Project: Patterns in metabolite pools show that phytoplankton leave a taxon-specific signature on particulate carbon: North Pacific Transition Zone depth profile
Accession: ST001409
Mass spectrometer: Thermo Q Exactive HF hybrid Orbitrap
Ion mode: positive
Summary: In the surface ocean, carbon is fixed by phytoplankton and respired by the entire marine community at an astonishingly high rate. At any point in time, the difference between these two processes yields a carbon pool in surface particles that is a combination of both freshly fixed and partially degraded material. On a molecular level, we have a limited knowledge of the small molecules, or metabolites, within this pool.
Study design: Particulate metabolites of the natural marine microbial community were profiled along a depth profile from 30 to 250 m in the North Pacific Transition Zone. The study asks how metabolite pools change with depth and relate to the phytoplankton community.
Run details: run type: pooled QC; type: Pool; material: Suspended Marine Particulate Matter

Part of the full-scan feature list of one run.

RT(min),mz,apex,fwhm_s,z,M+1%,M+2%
1.40,272.150,3.2e4,24,-,-,-
1.42,285.030,6.1e4,118,-,-,-
1.42,551.211,5.6e4,71,-,-,-
1.42,461.139,4.9e4,31,-,-,-
1.42,373.962,3.7e4,34,-,-,-
1.42,353.353,3.6e4,88,-,-,-
1.42,124.041,3.5e4,18,-,-,-
1.42,279.019,3.1e4,15,-,-,-
1.43,373.093,1.3e5,69,-,-,-
1.43,157.170,9.5e4,137,-,-,-
1.43,356.938,4.1e4,80,-,-,-
1.43,234.912,4.0e4,75,-,-,-
1.46,445.667,6.0e4,36,-,-,-
1.46,236.910,3.5e4,37,-,-,-
1.46,166.109,3.4e4,22,-,-,-
1.48,177.077,4.3e4,61,-,-,-
1.49,312.910,5.5e4,91,-,-,-
1.49,176.118,3.8e4,88,-,-,-
1.49,169.109,3.3e4,22,-,-,-
1.51,204.113,3.9e4,31,-,-,-
1.52,628.195,1.1e5,5,1,51,-
1.52,702.214,6.9e4,5,-,-,-
1.54,554.176,1.4e5,5,1,46,-
1.54,480.158,1.1e5,5,-,-,-
1.54,371.101,6.4e4,5,-,-,-
1.54,259.255,4.3e4,86,-,-,-
1.54,238.915,4.2e4,108,-,-,-
1.54,658.250,4.1e4,21,-,-,-
1.54,416.987,3.3e4,51,-,-,-
1.54,209.129,3.2e4,18,-,-,-
1.54,156.138,3.2e4,16,-,-,-
1.55,389.112,8.9e4,6,-,-,-
1.55,435.410,7.0e4,5,-,-,-
1.55,297.083,6.5e4,5,-,-,-
1.55,463.131,6.4e4,5,-,-,-
1.55,261.160,4.5e4,90,-,-,-
1.55,383.295,4.4e4,5,-,-,-
1.55,208.108,4.2e4,100,-,-,-
1.55,194.093,3.8e4,83,-,-,-
1.55,251.985,3.6e4,46,-,-,-
1.55,311.020,3.2e4,39,-,-,-
1.57,277.180,1.1e5,12,-,-,-
1.57,295.191,9.4e4,13,-,-,-
1.57,223.064,9.0e4,5,-,-,-
1.57,325.238,7.6e4,6,-,-,-
1.57,355.264,5.9e4,5,-,-,-
1.57,169.086,5.7e4,5,-,-,-
1.57,302.139,5.2e4,104,-,-,-
1.57,306.248,4.9e4,4,-,-,-
1.57,327.216,4.9e4,4,-,-,-
1.58,376.260,5.2e4,6,-,-,-
1.58,147.977,3.7e4,80,-,-,-
1.60,393.286,1.5e5,7,-,-,-
1.60,269.211,7.8e4,7,-,-,-
1.60,304.176,5.9e4,9,-,-,-
1.60,251.201,5.4e4,5,-,-,-
1.60,289.180,5.1e4,11,-,-,-
1.60,331.202,3.8e4,90,-,-,-
1.60,378.264,3.6e4,6,-,-,-
1.61,315.196,2.7e5,6,1,18,-
1.61,331.190,2.3e5,7,1,24,-
1.61,357.280,1.9e5,6,1,25,-
1.61,322.244,1.2e5,12,-,-,-
1.61,352.248,1.1e5,8,-,-,-
1.61,373.275,1.0e5,16,-,-,-
1.61,304.232,1.0e5,12,-,-,-
1.61,415.285,8.9e4,9,-,-,-
1.61,432.238,6.4e4,9,-,-,-
1.61,362.236,5.3e4,6,-,-,-
1.61,297.206,5.2e4,5,-,-,-
1.61,415.211,4.6e4,5,-,-,-
1.61,291.195,4.5e4,8,-,-,-
1.61,355.188,4.0e4,5,-,-,-
1.61,446.865,3.7e4,37,-,-,-
1.63,273.185,1.3e5,6,-,-,-
1.63,394.259,1.1e5,6,-,-,-
1.63,320.227,9.9e4,8,-,-,-
1.63,399.290,7.8e4,7,-,-,-
1.63,354.232,7.7e4,6,-,-,-
1.63,275.201,6.3e4,5,-,-,-
1.63,324.217,5.2e4,4,-,-,-
1.63,387.180,4.3e4,6,-,-,-
1.63,267.159,4.3e4,4,-,-,-
1.63,330.264,4.1e4,28,-,-,-
1.65,417.301,1.2e5,10,-,-,-
1.65,263.164,9.2e4,5,-,-,-
1.65,384.238,7.0e4,12,-,-,-
1.65,117.070,6.8e4,13,-,-,-
1.65,253.180,5.8e4,5,-,-,-
1.65,410.254,5.4e4,10,-,-,-
1.65,336.222,5.3e4,5,-,-,-
1.65,366.228,4.8e4,7,-,-,-
1.65,349.201,4.8e4,5,-,-,-
1.65,245.154,4.7e4,4,-,-,-
1.65,313.143,4.2e4,94,-,-,-
1.65,316.285,4.2e4,11,-,-,-
1.65,378.230,4.1e4,8,-,-,-
1.65,347.185,3.8e4,13,-,-,-
1.65,143.086,3.4e4,10,-,-,-
1.65,318.170,3.3e4,43,-,-,-
1.66,288.290,2.0e5,13,1,20,-
1.66,396.275,1.5e5,8,1,28,-
1.66,389.269,9.9e4,11,-,-,-
1.66,219.138,9.1e4,7,-,-,-
1.66,249.149,7.8e4,6,-,-,-
1.66,568.292,7.8e4,6,-,-,-
1.66,265.104,7.7e4,5,-,-,-
1.66,357.204,7.7e4,7,-,-,-
1.66,404.207,7.4e4,6,-,-,-
1.66,412.270,6.3e4,11,-,-,-
1.66,131.086,5.7e4,16,-,-,-
1.66,433.296,5.7e4,7,-,-,-
1.66,316.212,5.3e4,11,-,-,-
1.66,316.321,5.3e4,14,-,-,-
1.66,177.055,4.5e4,87,-,-,-
1.66,382.223,4.0e4,8,-,-,-
1.66,119.069,3.7e4,7,-,-,-
1.66,380.280,3.7e4,5,-,-,-
1.66,133.101,3.5e4,13,-,-,-
1.66,280.170,3.2e4,15,-,-,-
1.66,147.055,3.1e4,9,-,-,-
1.68,205.123,8.2e4,14,-,-,-
1.68,303.232,5.7e4,5,-,-,-
1.68,337.237,5.5e4,11,-,-,-
1.68,101.060,4.1e4,23,-,-,-
1.69,239.128,1.0e5,6,-,-,-
1.69,268.155,6.4e4,8,-,-,-
1.69,251.128,5.8e4,16,-,-,-
1.69,334.238,3.7e4,5,-,-,-
1.71,163.075,1.3e5,7,-,-,-
1.71,228.196,1.1e5,124,-,-,-
1.71,368.243,9.8e4,12,-,-,-
1.71,217.122,6.4e4,7,-,-,-
1.71,255.159,6.2e4,9,-,-,-
1.71,158.154,5.7e4,59,-,-,-
1.71,272.185,5.4e4,6,-,-,-
1.71,192.138,4.9e4,23,-,-,-
1.71,129.070,3.5e4,7,-,-,-
1.72,256.175,2.4e5,6,1,15,-
1.72,234.134,1.7e5,5,-,-,-
1.72,401.306,1.7e5,12,1,28,-
1.72,173.081,1.3e5,5,-,-,-
1.72,338.238,9.3e4,15,-,-,-
1.72,277.144,6.5e4,4,-,-,-
1.72,98.985,5.6e4,4,-,-,-
1.72,445.332,5.2e4,5,-,-,-
1.72,336.326,4.5e4,40,-,-,-
1.72,373.199,4.1e4,7,-,-,-
1.72,234.912,3.6e4,17,-,-,-
1.72,176.093,3.4e4,5,-,-,-
1.74,113.060,1.2e5,6,-,-,-
1.74,207.159,5.1e4,4,-,-,-
1.74,111.044,3.4e4,5,-,-,-
1.74,211.109,3.4e4,8,-,-,-
1.75,293.211,1.1e5,11,-,-,-
1.75,356.227,1.0e5,9,-,-,-
1.75,435.312,8.1e4,7,-,-,-
1.75,607.328,7.2e4,6,-,-,-
1.75,396.241,6.4e4,6,-,-,-
1.75,219.124,5.1e4,125,-,-,-
1.75,275.143,3.8e4,19,-,-,-
1.75,115.076,3.8e4,9,-,-,-
1.75,284.295,3.8e4,28,-,-,-
1.75,166.109,3.4e4,13,-,-,-
1.77,149.060,2.0e5,6,-,-,-
1.77,272.169,1.3e5,8,-,-,-
1.77,180.159,1.3e5,5,-,-,-
1.77,251.186,1.3e5,5,-,-,-
1.77,365.301,9.6e4,8,-,-,-
1.77,211.097,7.9e4,7,-,-,-
1.77,220.133,6.8e4,10,-,-,-
1.77,104.107,6.6e4,8,-,-,-
1.77,200.165,5.9e4,6,-,-,-
1.77,105.034,5.7e4,12,-,-,-
1.77,199.181,4.4e4,119,-,-,-
1.77,229.144,4.0e4,11,-,-,-
1.77,394.189,3.9e4,26,-,-,-
1.78,195.124,5.5e4,36,-,-,-
1.78,245.159,5.1e4,5,-,-,-
1.78,244.133,4.9e4,47,-,-,-
1.78,190.050,4.3e4,137,-,-,-
1.78,95.050,4.2e4,17,-,-,-
1.78,274.274,4.0e4,24,-,-,-
1.78,349.201,3.9e4,6,-,-,-
1.78,113.084,3.6e4,22,-,-,-
1.78,340.122,3.3e4,7,-,-,-
1.78,242.284,3.2e4,17,-,-,-
1.80,197.118,8.1e4,9,-,-,-
1.80,130.123,6.0e4,159,-,-,-
1.80,169.122,5.4e4,23,-,-,-
1.80,223.097,5.1e4,10,-,-,-
1.80,148.106,4.8e4,9,-,-,-
1.80,285.181,3.9e4,34,-,-,-
1.80,329.207,3.9e4,4,-,-,-
1.80,658.251,3.8e4,6,-,-,-
1.80,139.075,3.6e4,5,-,-,-
1.80,316.285,3.4e4,8,-,-,-
1.81,198.185,1.1e5,6,-,-,-
1.81,97.065,6.5e4,63,-,-,-
1.81,279.159,6.1e4,62,-,-,-
1.81,163.112,5.9e4,7,-,-,-
1.81,223.133,5.3e4,9,-,-,-
1.81,304.285,4.8e4,6,-,-,-
1.81,186.149,4.4e4,9,-,-,-
1.81,111.081,3.7e4,9,-,-,-
1.81,237.170,3.6e4,4,-,-,-
1.81,176.118,3.2e4,11,-,-,-
1.83,196.170,2.1e5,7,-,-,-
1.83,297.181,7.2e4,7,-,-,-
1.83,191.107,6.4e4,4,-,-,-
1.83,218.139,4.4e4,6,-,-,-
1.83,123.117,4.1e4,22,-,-,-
1.83,151.112,3.7e4,16,-,-,-
1.83,166.975,3.4e4,12,-,-,-
1.84,109.102,1.6e5,12,-,-,-
1.84,476.307,1.3e5,6,-,-,-
1.84,183.102,1.3e5,6,-,-,-
1.84,265.144,6.4e4,39,-,-,-
1.84,380.246,5.9e4,7,-,-,-
1.84,246.170,4.9e4,8,-,-,-
1.84,209.117,4.5e4,6,-,-,-
1.84,256.300,3.4e4,9,-,-,-
1.86,419.317,1.1e5,6,-,-,-
1.86,591.334,8.3e4,5,-,-,-
1.86,247.133,5.9e4,12,-,-,-
1.86,244.119,4.5e4,95,-,-,-
1.86,187.097,3.9e4,14,-,-,-
1.86,344.207,3.6e4,9,-,-,-
1.86,214.127,3.3e4,6,-,-,-
1.87,432.281,2.4e5,6,1,19,-
1.87,184.170,7.9e4,7,-,-,-
1.87,156.138,5.0e4,22,-,-,-
1.87,370.259,3.6e4,6,-,-,-
1.89,141.091,4.4e4,5,-,-,-
1.89,93.045,3.4e4,17,-,-,-
1.90,135.102,3.3e5,5,-,-,-
1.90,241.118,3.0e5,5,-,-,-
1.90,193.144,1.6e5,6,-,-,-
1.90,210.170,8.1e4,5,-,-,-
1.90,152.128,6.2e4,7,-,-,-
1.90,223.154,5.9e4,5,-,-,-
1.90,295.238,4.4e4,7,-,-,-
1.90,371.227,4.1e4,4,-,-,-
1.92,212.164,5.8e4,6,-,-,-
1.92,158.118,5.3e4,17,-,-,-
1.92,208.108,4.1e4,15,-,-,-
1.92,196.133,3.6e4,16,-,-,-
1.92,140.107,3.5e4,11,-,-,-
1.92,407.280,3.5e4,9,-,-,-
1.93,191.031,2.5e5,5,-,-,-
1.93,142.098,1.5e5,7,-,-,-
1.93,162.091,5.8e4,13,-,-,-
1.93,114.055,3.5e4,15,-,-,-
1.93,423.275,3.3e4,10,-,-,-
1.95,327.201,1.1e5,6,1,30,-
1.95,195.123,4.9e4,6,-,-,-
1.95,301.176,3.6e4,24,-,-,-
1.96,277.890,1.8e5,27,-,-,-
1.96,279.170,1.5e5,10,-,-,-
1.96,281.222,7.3e4,8,-,-,-
1.96,262.144,6.3e4,21,-,-,-
1.96,356.938,3.9e4,7,-,-,-
1.96,315.044,3.3e4,5,-,-,-
1.98,283.165,1.0e5,12,-,-,-
1.98,124.039,4.9e4,134,-,-,-
1.98,100.059,4.0e4,19,-,-,-
1.98,368.822,3.8e4,9,-,-,-
1.98,181.122,3.7e4,20,-,-,-
1.98,211.300,3.5e4,8,-,-,-
1.98,203.129,3.3e4,17,-,-,-
1.99,146.063,2.1e5,5,-,-,-
1.99,279.890,2.0e5,90,-,-,-
1.99,462.291,6.2e4,6,-,-,-
1.99,136.112,3.6e4,20,-,-,-
2.01,283.175,3.2e5,6,-,-,-
2.01,245.186,3.1e5,11,1,13,-
2.01,143.107,1.4e5,7,-,-,-
2.01,281.888,7.1e4,35,-,-,-
2.01,164.118,6.3e4,66,-,-,-
2.01,318.170,4.6e4,14,-,-,-
2.01,121.076,4.5e4,13,-,-,-
2.01,416.987,4.0e4,21,-,-,-
2.01,373.963,3.9e4,8,-,-,-
2.01,147.931,3.7e4,7,-,-,-
2.01,317.150,3.3e4,8,-,-,-
2.03,166.134,2.4e5,9,-,-,-
2.03,167.107,1.2e5,11,-,-,-
2.03,96.081,1.2e5,14,-,-,-
2.03,305.244,9.2e4,7,-,-,-
2.03,209.139,7.5e4,5,-,-,-
2.03,174.149,4.9e4,4,-,-,-
2.03,149.096,4.0e4,31,-,-,-
2.03,398.994,3.5e4,5,-,-,-
2.03,212.895,3.2e4,19,-,-,-
2.04,418.265,7.9e4,7,-,-,-
2.04,185.117,7.5e4,8,-,-,-
2.04,148.076,3.9e4,6,-,-,-
2.06,134.064,1.9e5,7,-,-,-
2.06,140.107,3.7e4,6,-,-,-
2.06,251.985,3.6e4,14,-,-,-
2.07,180.102,1.2e5,8,-,-,-
2.07,267.207,5.5e4,7,-,-,-
2.07,357.098,4.7e4,19,-,-,-
2.07,110.080,3.9e4,21,-,-,-
2.07,467.147,3.6e4,26,-,-,-
2.07,446.866,3.4e4,21,-,-,-
2.07,180.045,3.2e4,13,-,-,-
2.09,165.102,1.1e5,397,-,-,-
2.09,313.044,5.1e4,19,-,-,-
2.09,131.163,4.3e4,27,-,-,-
2.09,236.910,3.9e4,19,-,-,-
2.09,218.129,3.6e4,16,-,-,-
2.09,272.150,3.4e4,14,-,-,-
2.09,214.127,3.2e4,12,-,-,-
2.10,265.155,1.0e5,13,-,-,-
2.10,374.239,9.7e4,6,-,-,-
2.10,206.129,7.0e4,10,-,-,-
2.10,316.285,3.6e4,14,-,-,-
2.10,101.079,3.5e4,6,-,-,-
2.12,117.103,1.2e5,6,-,-,-
2.12,152.128,5.9e4,7,-,-,-
2.12,312.910,5.2e4,27,-,-,-
2.12,280.154,3.2e4,8,-,-,-
2.12,421.234,3.1e4,10,-,-,-
2.15,234.912,4.8e4,14,-,-,-
2.15,173.092,4.8e4,7,-,-,-
2.15,71.061,3.9e4,13,-,-,-
2.16,302.196,1.9e5,7,-,-,-
2.16,254.194,8.1e4,9,-,-,-
2.16,453.344,7.3e4,11,-,-,-
2.16,318.191,7.0e4,17,-,-,-
2.16,177.113,6.7e4,45,-,-,-
2.16,238.915,3.5e4,8,-,-,-
2.16,106.053,3.4e4,6,-,-,-
2.18,322.848,2.7e5,118,-,-,-
2.18,326.844,1.7e5,116,-,-,-
2.18,263.143,1.0e5,11,-,-,-
2.18,133.086,9.5e4,5,-,-,-
2.18,330.212,6.2e4,5,-,-,-
2.18,192.113,5.9e4,366,-,-,-
2.18,279.207,5.0e4,8,-,-,-
2.18,302.139,4.8e4,24,-,-,-
2.18,89.060,4.6e4,4,-,-,-
2.18,126.055,3.8e4,6,-,-,-
2.18,144.077,3.3e4,13,-,-,-
2.20,212.165,1.1e5,6,-,-,-
2.20,230.175,1.1e5,5,-,-,-
2.20,138.100,4.8e4,8,-,-,-
2.20,265.191,4.8e4,7,-,-,-
2.20,396.802,4.8e4,7,-,-,-
2.20,177.077,4.4e4,8,-,-,-
2.20,356.938,4.2e4,11,-,-,-
2.20,307.154,4.0e4,7,-,-,-
2.20,313.186,3.9e4,5,-,-,-
2.20,63.058,3.2e4,6,-,-,-
2.21,155.107,1.4e5,12,-,-,-
2.21,135.097,9.1e4,6,-,-,-
2.21,246.170,7.7e4,13,-,-,-
2.21,172.097,6.4e4,6,-,-,-
2.21,166.102,4.2e4,4,-,-,-
2.21,313.143,3.6e4,7,-,-,-
2.21,115.051,3.6e4,10,-,-,-
2.23,123.081,2.6e5,15,-,-,-
2.23,198.053,2.3e5,5,-,-,-
2.23,222.053,1.4e5,5,-,-,-
2.23,121.065,1.1e5,13,-,-,-
2.23,129.070,1.0e5,12,-,-,-
2.23,127.076,9.3e4,13,-,-,-
2.23,328.223,3.7e4,6,-,-,-
2.24,244.133,4.5e4,10,-,-,-
2.26,223.094,1.8e5,11,-,-,-
2.26,92.058,5.1e4,11,-,-,-
2.26,318.181,3.4e4,7,-,-,-
2.27,126.092,1.5e5,9,-,-,-
2.27,249.127,9.4e4,6,-,-,-
2.27,302.207,8.7e4,11,-,-,-
2.27,255.134,7.9e4,7,-,-,-
2.27,331.202,5.4e4,287,-,-,-
2.27,140.107,3.9e4,5,-,-,-
2.29,210.160,3.1e5,6,-,-,-
2.29,117.070,1.4e5,14,-,-,-
2.29,356.155,1.3e5,4,-,-,-
2.29,347.160,1.2e5,5,-,-,-
2.29,164.082,1.0e5,35,-,-,-
2.29,162.103,8.2e4,142,-,-,-
2.29,190.098,8.0e4,132,-,-,-
2.29,332.218,7.4e4,7,-,-,-
2.29,204.088,6.5e4,4,-,-,-
2.29,142.123,6.2e4,58,-,-,-
2.29,123.117,6.2e4,7,-,-,-
2.29,362.217,5.3e4,15,-,-,-
2.29,594.363,4.9e4,4,-,-,-
2.29,324.192,4.7e4,14,-,-,-
2.29,238.119,4.4e4,6,-,-,-
2.29,209.129,4.2e4,17,-,-,-
2.29,156.113,4.0e4,5,-,-,-
2.29,136.112,3.9e4,21,-,-,-
2.29,133.076,3.9e4,25,-,-,-
2.30,187.144,2.7e5,5,-,-,-
2.30,164.107,2.6e5,18,-,-,-
